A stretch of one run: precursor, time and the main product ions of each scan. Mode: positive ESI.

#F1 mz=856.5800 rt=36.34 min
-----
184.005 ... 100
184.957 ... 3
283.031 ... 2
657.727 ... 17
671.721 ... 14
672.700 ... 3
673.653 ... 4
694.797 ... 2
769.596 ... 10
770.518 ... 3
776.551 ... 3
796.536 ... 19
797.657 ... 15
821.679 ... 3
837.807 ... 2
838.737 ... 9
839.675 ... 3
-----

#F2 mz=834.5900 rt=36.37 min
-----
184.020 ... 100
185.027 ... 20
186.032 ... 4
508.454 ... 3
563.485 ... 6
627.613 ... 2
647.469 ... 5
649.564 ... 28
675.561 ... 3
676.534 ... 5
689.551 ... 3
747.528 ... 25
748.645 ... 2
774.572 ... 3
775.625 ... 5
788.701 ... 2
816.685 ... 7
817.633 ... 3
-----

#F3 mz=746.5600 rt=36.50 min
-----
183.998 ... 100
184.995 ... 27
186.006 ... 10
359.225 ... 5
362.193 ... 53
385.247 ... 19
386.237 ... 3
388.240 ... 18
605.525 ... 7
728.487 ... 14
-----

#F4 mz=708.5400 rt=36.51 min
-----
184.073 ... 100
185.077 ... 27
186.078 ... 11
-----

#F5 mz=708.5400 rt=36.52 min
-----
184.018 ... 100
184.997 ... 31
186.022 ... 14
350.209 ... 22
359.233 ... 8
652.466 ... 8
690.523 ... 5
-----

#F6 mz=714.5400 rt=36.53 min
-----
184.014 ... 100
184.822 ... 2
476.351 ... 3
502.343 ... 3
573.532 ... 90
654.565 ... 2
655.519 ... 12
-----

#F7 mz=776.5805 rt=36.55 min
-----
184.063 ... 56
392.284 ... 3
506.480 ... 11
577.598 ... 9
591.624 ... 71
635.567 ... 100
636.262 ... 3
758.621 ... 7
-----

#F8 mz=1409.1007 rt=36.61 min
-----
685.655 ... 2
703.613 ... 65
704.671 ... 5
705.638 ... 7
706.584 ... 78
717.735 ... 5
720.627 ... 8
809.734 ... 3
830.650 ... 2
886.688 ... 2
887.750 ... 3
888.778 ... 5
889.652 ... 100
-----

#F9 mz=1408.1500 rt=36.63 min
-----
686.713 ... 4
687.623 ... 3
703.645 ... 63
704.646 ... 100
705.631 ... 63
717.744 ... 3
718.672 ... 6
719.580 ... 2
886.703 ... 32
887.714 ... 64
888.729 ... 59
-----

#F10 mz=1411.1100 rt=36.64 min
-----
686.705 ... 3
703.620 ... 38
704.641 ... 61
705.630 ... 44
706.600 ... 52
707.621 ... 87
708.604 ... 48
718.709 ... 3
719.670 ... 4
720.696 ... 5
721.628 ... 8
722.665 ... 7
887.791 ... 2
888.721 ... 3
889.696 ... 44
890.687 ... 100
891.686 ... 77
1352.230 ... 4
-----

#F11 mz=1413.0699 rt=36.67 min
-----
705.912 ... 5
706.597 ... 100
707.573 ... 100
708.604 ... 4
720.594 ... 14
721.599 ... 15
889.625 ... 6
890.658 ... 8
891.672 ... 3
892.656 ... 3
1354.081 ... 5
-----

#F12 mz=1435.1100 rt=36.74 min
-----
685.662 ... 2
703.613 ... 58
704.548 ... 6
705.684 ... 3
717.646 ... 3
729.746 ... 2
730.586 ... 4
731.621 ... 9
732.601 ... 83
746.708 ... 10
913.773 ... 3
914.711 ... 12
915.659 ... 100
916.426 ... 4
1376.196 ... 2
-----

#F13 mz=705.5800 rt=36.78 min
-----
184.035 ... 100
185.016 ... 34
186.042 ... 12
687.718 ... 23
-----

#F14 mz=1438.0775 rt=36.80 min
-----
703.692 ... 2
704.628 ... 4
705.725 ... 4
706.592 ... 90
707.602 ... 3
708.664 ... 2
720.584 ... 11
730.593 ... 2
731.801 ... 6
732.610 ... 100
733.596 ... 4
734.596 ... 5
746.730 ... 12
889.658 ... 5
915.640 ... 6
916.703 ... 4
917.691 ... 8
918.742 ... 4
1379.099 ... 6
-----

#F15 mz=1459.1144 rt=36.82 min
-----
703.638 ... 50
717.700 ... 2
756.618 ... 76
770.683 ... 7
939.693 ... 100
-----

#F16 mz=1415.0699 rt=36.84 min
-----
706.588 ... 41
707.583 ... 99
708.596 ... 100
709.570 ... 43
720.589 ... 4
721.595 ... 15
722.604 ... 14
723.587 ... 5
890.653 ... 5
891.638 ... 6
892.661 ... 4
1356.185 ... 7
-----

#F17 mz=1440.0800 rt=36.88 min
-----
706.591 ... 55
707.593 ... 86
708.599 ... 45
720.676 ... 8
721.698 ... 11
722.660 ... 6
732.601 ... 54
733.626 ... 100
734.623 ... 63
735.516 ... 4
746.625 ... 6
747.698 ... 15
748.595 ... 8
818.767 ... 2
889.613 ... 2
890.760 ... 4
891.817 ... 2
915.700 ... 2
916.781 ... 5
917.778 ... 6
919.780 ... 2
1381.176 ... 11
-----

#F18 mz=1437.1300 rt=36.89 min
-----
686.707 ... 4
703.646 ... 44
704.634 ... 58
705.700 ... 38
706.602 ... 15
707.627 ... 10
718.591 ... 5
720.622 ... 3
730.698 ... 16
731.683 ... 14
732.615 ... 51
733.597 ... 90
734.577 ... 54
745.789 ... 2
746.676 ... 6
747.671 ... 9
748.745 ... 5
835.733 ... 2
836.800 ... 4
915.711 ... 33
916.683 ... 100
917.674 ... 87
918.587 ... 3
1378.089 ... 4
-----

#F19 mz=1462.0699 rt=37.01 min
-----
703.549 ... 4
704.700 ... 5
706.576 ... 74
720.581 ... 8
730.600 ... 14
732.593 ... 17
744.668 ... 3
746.734 ... 2
755.593 ... 3
756.602 ... 100
757.651 ... 4
758.637 ... 9
759.595 ... 6
770.651 ... 12
889.750 ... 3
939.719 ... 6
940.696 ... 4
941.680 ... 12
942.754 ... 9
1403.203 ... 8
-----

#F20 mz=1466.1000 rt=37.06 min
-----
706.551 ... 7
707.601 ... 2
732.585 ... 64
733.590 ... 100
734.582 ... 61
746.614 ... 7
747.620 ... 18
748.595 ... 8
759.676 ... 3
760.611 ... 7
915.583 ... 3
916.681 ... 5
917.656 ... 4
1407.111 ... 6
-----

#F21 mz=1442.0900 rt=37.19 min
-----
125.000 ... 2
184.073 ... 100
185.077 ... 23
186.077 ... 12
-----

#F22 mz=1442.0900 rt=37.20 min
-----
706.633 ... 27
707.602 ... 54
708.597 ... 100
709.614 ... 60
710.620 ... 19
720.773 ... 3
721.663 ... 14
722.672 ... 8
723.748 ... 9
724.664 ... 2
732.696 ... 21
733.699 ... 57
734.643 ... 98
735.620 ... 82
736.635 ... 29
737.419 ... 2
746.690 ... 3
747.684 ... 7
748.749 ... 13
749.787 ... 9
750.804 ... 5
820.822 ... 3
890.759 ... 3
891.787 ... 5
892.760 ... 5
893.755 ... 2
917.813 ... 7
918.634 ... 7
919.735 ... 4
1383.142 ... 14
-----

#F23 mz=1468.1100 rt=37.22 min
-----
703.672 ... 31
704.734 ... 29
706.621 ... 4
707.566 ... 6
708.643 ... 5
709.636 ... 2
732.598 ... 29
733.598 ... 80
734.629 ... 100
735.616 ... 88
736.606 ... 26
746.661 ... 4
747.623 ... 9
748.603 ... 13
749.639 ... 14
750.598 ... 7
760.651 ... 3
761.661 ... 6
762.585 ... 5
764.616 ... 43
765.623 ... 44
778.683 ... 3
779.698 ... 4
916.803 ... 5
917.683 ... 4
918.652 ... 6
919.719 ... 5
947.706 ... 35
948.688 ... 53
1409.177 ... 13
-----

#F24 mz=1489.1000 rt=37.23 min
-----
703.707 ... 4
706.527 ... 83
707.651 ... 54
708.552 ... 2
720.630 ... 4
721.698 ... 7
725.694 ... 3
732.595 ... 69
733.592 ... 70
734.213 ... 4
746.664 ... 9
747.696 ... 11
755.770 ... 3
756.618 ... 81
757.583 ... 74
759.362 ... 2
770.671 ... 15
771.601 ... 9
780.738 ... 2
782.625 ... 100
783.718 ... 97
784.724 ... 4
785.772 ... 4
786.625 ... 4
796.724 ... 11
797.681 ... 10
889.790 ... 4
890.771 ... 4
916.008 ... 4
916.861 ... 3
939.775 ... 3
940.691 ... 5
965.818 ... 6
966.773 ... 6
969.714 ... 9
1430.116 ... 19
-----

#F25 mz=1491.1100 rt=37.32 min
-----
732.616 ... 91
733.617 ... 91
734.600 ... 4
746.674 ... 14
747.701 ... 10
758.636 ... 88
759.631 ... 100
760.675 ... 2
772.667 ... 13
773.681 ... 11
784.738 ... 2
915.717 ... 2
916.721 ... 6
941.769 ... 4
942.740 ... 5
1432.138 ... 11
-----

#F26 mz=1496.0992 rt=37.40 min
-----
706.657 ... 3
732.599 ... 78
733.415 ... 4
746.631 ... 12
764.625 ... 100
765.590 ... 2
778.674 ... 11
790.723 ... 5
915.683 ... 6
947.806 ... 5
1437.231 ... 5
-----

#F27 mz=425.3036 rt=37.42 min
-----
165.054 ... 3
175.112 ... 9
203.114 ... 38
204.100 ... 4
205.121 ... 2
221.112 ... 2
233.155 ... 6
243.087 ... 4
247.176 ... 2
257.098 ... 28
311.206 ... 2
313.171 ... 21
368.267 ... 4
369.225 ... 100
369.924 ... 5
397.310 ... 4
407.322 ... 5
-----

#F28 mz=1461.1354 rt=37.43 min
-----
685.704 ... 2
703.618 ... 56
704.518 ... 2
717.770 ... 2
728.683 ... 4
729.651 ... 6
732.590 ... 4
754.571 ... 4
755.596 ... 4
758.034 ... 4
758.663 ... 79
772.716 ... 10
915.696 ... 5
941.691 ... 100
-----

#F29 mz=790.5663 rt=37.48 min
-----
184.059 ... 42
524.344 ... 4
605.594 ... 100
606.300 ... 4
649.586 ... 12
-----

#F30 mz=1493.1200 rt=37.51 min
-----
703.706 ... 4
732.602 ... 47
733.597 ... 88
734.629 ... 77
735.602 ... 31
746.681 ... 6
747.634 ... 13
748.637 ... 12
749.651 ... 3
758.628 ... 33
759.639 ... 83
760.644 ... 100
761.631 ... 47
762.275 ... 3
772.694 ... 3
773.633 ... 12
774.651 ... 13
775.761 ... 6
790.619 ... 9
916.742 ... 5
917.825 ... 3
918.815 ... 2
942.813 ... 3
943.740 ... 6
944.801 ... 5
973.782 ... 8
1434.206 ... 16
-----

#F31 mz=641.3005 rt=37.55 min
-----
249.307 ... 4
267.239 ... 72
339.966 ... 21
420.333 ... 3
528.260 ... 4
583.432 ... 5
584.376 ... 37
585.393 ... 18
624.234 ... 100
-----

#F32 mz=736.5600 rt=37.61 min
-----
184.016 ... 100
185.007 ... 52
186.021 ... 56
187.016 ... 14
188.076 ... 3
677.590 ... 4
-----

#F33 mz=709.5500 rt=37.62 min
-----
184.019 ... 100
185.018 ... 43
186.034 ... 34
187.009 ... 6
625.483 ... 4
653.449 ... 3
-----

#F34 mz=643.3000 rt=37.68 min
-----
249.285 ... 4
267.242 ... 43
268.225 ... 18
269.259 ... 17
340.053 ... 7
341.071 ... 5
341.950 ... 15
585.443 ... 2
586.439 ... 4
587.454 ... 2
624.664 ... 4
626.227 ... 100
-----

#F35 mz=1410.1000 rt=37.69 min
-----
677.601 ... 8
678.673 ... 92
692.579 ... 9
703.613 ... 64
704.622 ... 62
705.686 ... 4
706.579 ... 71
707.581 ... 74
708.868 ... 2
717.618 ... 5
718.770 ... 2
720.666 ... 10
721.550 ... 10
732.668 ... 74
733.668 ... 4
734.878 ... 2
746.732 ... 14
792.876 ... 2
809.706 ... 2
810.756 ... 3
861.787 ... 3
887.897 ... 3
889.646 ... 84
890.739 ... 100
915.662 ... 6
1351.103 ... 7
-----

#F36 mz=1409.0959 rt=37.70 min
-----
676.631 ... 3
677.707 ... 4
685.679 ... 2
703.615 ... 66
704.620 ... 5
705.722 ... 4
706.594 ... 87
717.736 ... 4
720.622 ... 7
732.673 ... 2
733.675 ... 3
886.858 ... 3
887.840 ... 2
889.612 ... 100
890.265 ... 3
1350.156 ... 3
-----

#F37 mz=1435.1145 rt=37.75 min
-----
703.653 ... 58
717.656 ... 4
732.602 ... 78
746.658 ... 8
886.751 ... 2
915.678 ... 100
-----

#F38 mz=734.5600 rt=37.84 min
-----
184.026 ... 100
185.029 ... 30
186.043 ... 13
-----

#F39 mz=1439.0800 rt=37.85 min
-----
706.569 ... 92
707.578 ... 91
720.620 ... 13
721.672 ... 14
732.620 ... 100
733.612 ... 99
734.646 ... 4
746.637 ... 18
747.630 ... 15
889.727 ... 5
890.699 ... 5
915.710 ... 4
916.731 ... 6
1380.213 ... 10
-----

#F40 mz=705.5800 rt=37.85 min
-----
105.885 ... 3
148.911 ... 2
184.073 ... 100
185.077 ... 24
186.077 ... 10
259.919 ... 2
325.089 ... 2
370.223 ... 3
371.314 ... 2
411.061 ... 2
541.320 ... 2
577.517 ... 2
583.267 ... 2
662.885 ... 2
-----

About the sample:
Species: Homo sapiens
Mass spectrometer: LTQ Orbitrap Velos
Preparation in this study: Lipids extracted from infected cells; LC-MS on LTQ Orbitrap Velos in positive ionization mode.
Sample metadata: material: cells; strain: 2B4; dose: MOI 5; method: lipidomics, positive ionization, LTQ Orbitrap Velos; time: 36 h post-infection; treatment: icSARS-CoV infection
Dataset: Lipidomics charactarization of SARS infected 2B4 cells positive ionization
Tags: proteomics
